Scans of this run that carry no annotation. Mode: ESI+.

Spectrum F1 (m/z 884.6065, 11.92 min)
884.607 999
818.481 21
817.498 39
722.563 17
464.224 14
463.225 29
461.200 25
347.091 18
198.970 20
184.077 29

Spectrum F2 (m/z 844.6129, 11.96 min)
841.490 79
840.582 81
656.564 109
508.250 72
507.250 186
459.254 75
409.276 79
388.290 281
387.287 407
340.292 646
339.290 999
265.262 97
195.004 79
184.074 196

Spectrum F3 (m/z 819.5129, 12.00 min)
819.519 341
817.687 101
817.504 150
760.582 122
627.519 211
626.521 345
364.291 229
363.289 450
340.290 157
339.288 657
337.277 126
195.004 361
185.076 96
184.073 999

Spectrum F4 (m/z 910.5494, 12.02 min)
910.556 272
650.515 99
649.536 74
630.543 65
629.542 149
628.529 161
627.540 83
342.310 75
341.305 100
286.988 115
285.028 64
284.023 62
283.019 999
265.005 109

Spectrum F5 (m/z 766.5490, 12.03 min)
764.596 70
763.599 315
762.594 459
577.510 106
576.509 446
575.504 961
337.274 57
311.255 57
195.004 95
186.077 214
185.076 350
184.074 999
125.002 65
121.101 50

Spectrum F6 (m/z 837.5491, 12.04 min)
805.536 67
787.526 76
656.570 83
655.566 129
652.600 70
578.518 95
577.517 159
387.291 290
385.267 67
341.305 108
340.288 79
339.290 503
313.253 72
184.073 999

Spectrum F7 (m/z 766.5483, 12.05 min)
764.592 46
763.594 203
762.591 355
577.507 110
576.507 434
575.504 999
339.288 37
263.236 61
195.004 126
186.077 156
185.077 249
184.074 686
146.983 46
125.000 67

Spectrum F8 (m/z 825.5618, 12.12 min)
823.524 73
822.635 63
822.530 103
756.555 64
637.508 81
551.509 60
483.246 78
390.308 57
389.302 100
341.311 79
339.288 168
185.081 67
184.073 999
146.980 137

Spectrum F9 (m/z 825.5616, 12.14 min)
825.556 76
823.542 75
822.538 185
821.521 132
808.587 55
551.499 60
483.247 118
390.309 78
389.301 102
341.307 104
339.288 248
195.003 75
185.077 131
184.073 999

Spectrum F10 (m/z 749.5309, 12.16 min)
747.565 114
746.564 134
575.504 138
361.270 90
341.300 64
340.289 202
339.289 732
314.276 88
313.273 564
257.251 89
185.075 80
184.074 999
146.983 91
125.000 85

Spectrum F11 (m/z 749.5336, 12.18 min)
747.575 178
746.579 87
746.499 114
575.499 79
564.506 88
563.501 91
341.300 141
340.297 147
339.288 888
314.277 180
313.273 999
221.226 79
185.073 127
184.073 826

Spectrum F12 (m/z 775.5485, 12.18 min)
773.527 73
772.520 171
771.516 161
760.591 86
601.519 101
433.233 98
341.292 90
340.291 350
339.290 923
313.275 91
185.076 139
184.074 999
146.984 70
135.117 64

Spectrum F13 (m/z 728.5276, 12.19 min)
728.525 465
726.508 153
587.543 54
537.484 38
390.273 111
340.296 36
339.289 199
314.277 38
313.275 83
186.076 36
185.075 90
184.074 999
146.983 66
135.118 36

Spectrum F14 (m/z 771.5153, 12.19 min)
771.514 351
769.503 99
768.583 76
760.578 95
459.245 79
433.231 142
341.298 103
340.294 131
339.289 517
314.275 153
313.273 381
195.001 115
184.074 999
146.982 112

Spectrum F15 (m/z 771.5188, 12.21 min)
771.516 408
769.586 72
761.590 68
760.589 249
459.250 210
433.233 144
341.289 114
340.296 255
339.291 705
314.278 198
313.273 226
195.003 111
185.079 84
184.074 999

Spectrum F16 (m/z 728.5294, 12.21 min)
728.530 446
726.509 306
685.436 80
588.551 55
587.534 88
544.446 51
537.484 114
339.289 176
313.277 108
185.076 55
184.074 999
146.980 74
125.000 56
104.106 54

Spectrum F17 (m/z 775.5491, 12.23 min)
772.515 91
771.522 72
760.583 61
601.522 53
459.248 43
433.234 50
340.294 209
339.290 999
313.271 50
247.240 44
184.073 551
146.983 45
125.000 46
95.085 45

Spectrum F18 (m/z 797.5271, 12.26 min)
797.531 599
795.602 63
795.509 60
794.596 107
782.553 52
460.250 86
459.246 322
361.267 66
342.302 55
341.295 188
340.292 647
339.288 999
184.073 405
120.966 127

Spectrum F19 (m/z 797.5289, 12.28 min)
797.528 686
795.601 55
795.511 57
794.601 79
786.605 44
460.246 89
459.248 370
361.270 70
341.296 264
340.293 632
339.289 999
195.002 84
184.074 477
120.966 109

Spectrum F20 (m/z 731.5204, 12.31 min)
185.075 41
184.074 999

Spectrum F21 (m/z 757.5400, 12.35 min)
185.077 30
184.074 999

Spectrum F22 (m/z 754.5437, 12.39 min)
754.544 306
752.516 95
726.492 71
614.544 100
613.555 133
551.506 56
340.289 80
339.286 264
330.275 41
313.273 49
185.073 51
184.073 999
146.981 137
125.000 49

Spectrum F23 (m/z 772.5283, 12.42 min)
772.529 118
770.611 93
761.582 73
760.595 116
756.553 48
739.523 46
459.251 67
441.234 54
433.235 63
340.294 211
339.290 942
337.272 53
184.074 999
146.981 115

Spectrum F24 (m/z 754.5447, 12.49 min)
754.540 370
752.520 288
726.495 77
614.556 66
613.557 153
569.461 57
552.495 46
551.507 69
547.467 49
341.298 60
340.289 46
339.290 280
184.073 999
146.982 210

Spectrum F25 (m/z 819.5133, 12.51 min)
819.518 847
816.704 148
815.700 118
760.590 117
628.532 110
627.531 186
465.238 143
464.217 406
463.220 729
365.306 309
341.302 109
339.290 412
185.077 203
184.074 999

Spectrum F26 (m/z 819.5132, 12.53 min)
819.511 926
816.690 165
815.697 120
760.582 134
628.545 147
627.539 215
464.218 326
463.221 672
367.315 126
365.303 338
341.301 154
340.290 172
339.288 392
184.073 999

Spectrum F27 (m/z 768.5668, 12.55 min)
760.579 125
757.558 73
756.556 68
753.522 106
752.518 80
714.515 70
625.509 73
340.288 100
339.293 231
314.274 85
313.272 218
185.079 79
184.074 999
146.981 149

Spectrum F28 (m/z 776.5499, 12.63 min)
774.628 89
773.518 76
772.516 105
341.298 38
340.295 76
339.287 181
337.272 33
195.003 84
185.071 48
184.073 999
146.983 41
124.998 31

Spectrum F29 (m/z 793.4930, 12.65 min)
793.493 519
783.558 110
782.564 105
739.525 124
605.554 81
604.541 138
603.534 116
341.301 178
340.292 287
339.288 999
337.273 168
198.974 486
185.077 84
184.073 798

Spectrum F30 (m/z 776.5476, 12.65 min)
774.632 56
773.524 56
772.518 105
340.293 36
339.287 123
195.003 75
185.075 53
184.073 999
146.980 56
125.000 46

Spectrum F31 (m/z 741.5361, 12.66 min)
600.502 55
599.498 110
553.508 104
552.504 494
551.502 999
314.279 38
313.271 83
239.237 51
195.000 40
185.072 31
184.072 192
146.980 45
137.132 37
109.100 66

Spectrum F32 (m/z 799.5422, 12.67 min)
797.525 264
796.602 112
796.511 102
786.598 90
655.571 101
619.464 95
459.245 172
341.302 86
339.284 98
195.000 164
185.077 120
184.072 999
176.999 72
146.982 144

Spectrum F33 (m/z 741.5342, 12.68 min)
741.540 54
737.573 58
600.506 48
599.492 222
553.506 146
552.504 513
551.499 999
313.271 85
239.236 160
221.225 55
195.005 62
186.080 51
184.073 323
109.101 62

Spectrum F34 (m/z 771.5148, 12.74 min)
771.515 735
769.564 44
580.527 56
579.525 348
578.522 566
577.519 156
339.290 73
265.253 73
239.237 44
195.003 999
184.073 494
176.991 73
146.985 42
135.117 40

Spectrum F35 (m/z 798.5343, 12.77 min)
798.538 608
796.612 254
795.501 120
794.498 148
786.621 133
655.565 181
619.476 202
605.539 139
604.533 118
459.251 137
195.003 999
184.073 961
146.981 149
125.000 127

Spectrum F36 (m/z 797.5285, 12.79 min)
797.527 771
795.496 122
794.495 241
793.493 202
655.564 186
605.537 279
604.535 387
603.533 231
339.289 113
265.249 117
198.973 227
195.003 887
185.074 132
184.072 999

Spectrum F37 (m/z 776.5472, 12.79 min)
774.633 38
774.542 31
773.520 31
772.512 80
603.535 64
339.288 72
195.002 43
185.073 43
184.073 999
146.981 68
124.997 34

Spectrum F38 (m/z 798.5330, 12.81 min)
798.531 397
796.600 114
795.502 81
794.500 74
655.567 165
619.466 155
605.544 187
604.533 101
603.535 99
339.285 151
198.975 81
195.003 999
184.073 558
146.982 184

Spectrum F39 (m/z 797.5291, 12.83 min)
797.528 656
794.501 222
793.489 153
655.560 139
605.539 319
604.536 458
603.536 172
339.287 112
198.973 176
196.006 103
195.003 999
185.076 145
184.073 978
146.980 121

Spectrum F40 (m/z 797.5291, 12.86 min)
797.528 999
794.491 151
793.494 174
655.562 169
605.541 514
604.536 615
603.530 237
441.237 135
340.290 126
339.290 176
198.974 229
195.003 956
184.073 939
146.981 124

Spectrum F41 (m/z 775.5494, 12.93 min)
773.511 172
772.513 313
771.517 228
604.530 80
603.532 164
595.475 100
573.494 68
339.292 90
265.252 80
195.002 471
185.074 83
184.075 999
146.982 174
124.999 64

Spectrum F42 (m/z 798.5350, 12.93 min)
798.536 570
796.609 119
795.607 80
656.568 73
625.515 87
605.541 165
604.537 118
603.534 169
265.253 129
195.003 999
185.078 136
184.074 650
176.997 75
146.981 136

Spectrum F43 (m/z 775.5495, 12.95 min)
773.527 169
772.517 472
771.515 305
604.538 113
603.538 317
599.507 103
595.472 118
573.495 117
340.292 109
339.290 116
195.002 671
185.076 107
184.074 999
146.982 265

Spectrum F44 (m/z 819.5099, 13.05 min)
819.512 718
817.720 89
808.579 89
628.532 113
627.531 134
537.258 148
464.220 91
363.288 217
341.301 136
327.227 103
199.973 91
198.974 444
185.077 107
184.072 999

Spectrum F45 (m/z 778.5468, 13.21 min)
775.645 48
723.493 55
599.497 43
595.473 52
577.518 52
574.494 44
573.483 58
342.309 55
341.305 117
340.292 78
339.288 268
184.073 999
146.981 212
124.999 56

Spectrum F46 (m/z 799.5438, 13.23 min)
799.544 612
797.525 628
796.625 202
786.602 199
603.535 126
461.264 469
443.249 125
342.306 150
341.303 210
340.290 281
339.289 482
195.004 584
184.073 999
146.982 116

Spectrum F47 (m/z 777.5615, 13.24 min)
774.629 69
774.552 40
595.466 51
574.499 34
573.489 32
341.305 84
340.291 43
339.288 238
185.075 54
184.073 999
146.981 108
125.001 55

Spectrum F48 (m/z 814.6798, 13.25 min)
814.686 60
812.613 267
811.600 83
185.077 51
184.074 999
146.981 44
125.001 41

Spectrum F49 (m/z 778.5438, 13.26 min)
778.534 709
776.548 63
723.495 82
603.546 65
599.503 113
595.476 105
577.519 164
387.286 72
341.303 138
340.293 133
339.289 500
184.075 999
146.982 543
125.003 66

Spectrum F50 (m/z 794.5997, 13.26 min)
794.608 76
792.494 288
607.554 68
606.548 85
605.542 184
604.544 256
603.537 549
342.309 69
341.305 305
340.292 134
339.289 999
265.252 85
195.002 219
184.073 329

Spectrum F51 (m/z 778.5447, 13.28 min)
778.536 479
604.532 129
603.531 114
599.501 102
595.475 78
577.517 82
573.489 79
386.282 89
342.306 130
341.306 214
340.292 258
339.290 999
184.073 689
146.981 360

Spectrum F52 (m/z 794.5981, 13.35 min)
794.601 324
792.490 113
790.529 70
725.559 101
605.544 92
604.529 92
603.533 285
342.306 93
341.303 188
340.292 154
339.289 681
195.003 85
184.072 999
146.981 85

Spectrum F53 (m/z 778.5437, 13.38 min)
778.534 132
775.537 42
774.552 45
577.514 31
573.490 40
385.277 33
341.299 31
340.291 30
339.287 115
185.077 46
184.074 999
146.982 138
124.998 46

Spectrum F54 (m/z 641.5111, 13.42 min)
641.511 999
603.526 54
340.292 46
339.281 60
338.276 60
337.273 54

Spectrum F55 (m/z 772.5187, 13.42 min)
770.510 140
769.554 160
768.549 123
633.527 77
627.522 66
391.282 62
390.276 102
386.266 59
385.270 161
195.005 75
185.077 172
184.074 999
164.010 64
124.997 53

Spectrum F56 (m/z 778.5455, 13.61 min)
778.534 229
775.548 38
752.524 41
591.533 145
573.491 53
385.274 50
342.306 39
341.304 140
340.291 75
339.288 159
185.078 45
184.073 999
146.981 109
125.000 56

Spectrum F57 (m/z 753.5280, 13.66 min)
753.532 72
751.543 39
750.547 71
725.552 62
703.575 36
697.475 36
666.491 37
569.452 73
565.515 49
551.514 44
363.290 38
185.075 58
184.073 999
146.981 109

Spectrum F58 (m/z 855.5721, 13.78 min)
855.573 86
853.436 36
852.574 54
851.555 40
785.489 38
784.479 103
769.474 46
184.073 999
146.983 77

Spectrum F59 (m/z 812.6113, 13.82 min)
812.613 210
810.581 173
810.493 51
809.580 367
808.581 213
626.521 63
625.504 62
604.528 80
207.996 48
186.077 33
185.074 166
184.073 999
146.981 176
124.998 47

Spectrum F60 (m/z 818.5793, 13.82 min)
818.585 109
816.693 99
816.557 198
815.690 145
814.679 146
809.580 107
808.576 162
806.571 71
804.545 127
752.524 76
749.519 66
629.548 160
185.077 69
184.073 999

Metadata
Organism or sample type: Homo sapiens
Instrument: maXis
Preparation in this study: Tissue sections extracted with ethyl acetate:methanol:water 2:2:1 (1 ml/g), dried, analysed by LC-MS/MS on a maXis high-resolution QTOF.
Extract: ethyl acetate:methanol:water 2:2:1
Material: lung tissue
Clinical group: cystic fibrosis
Data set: Cystic Fibrosis Human lung tissue
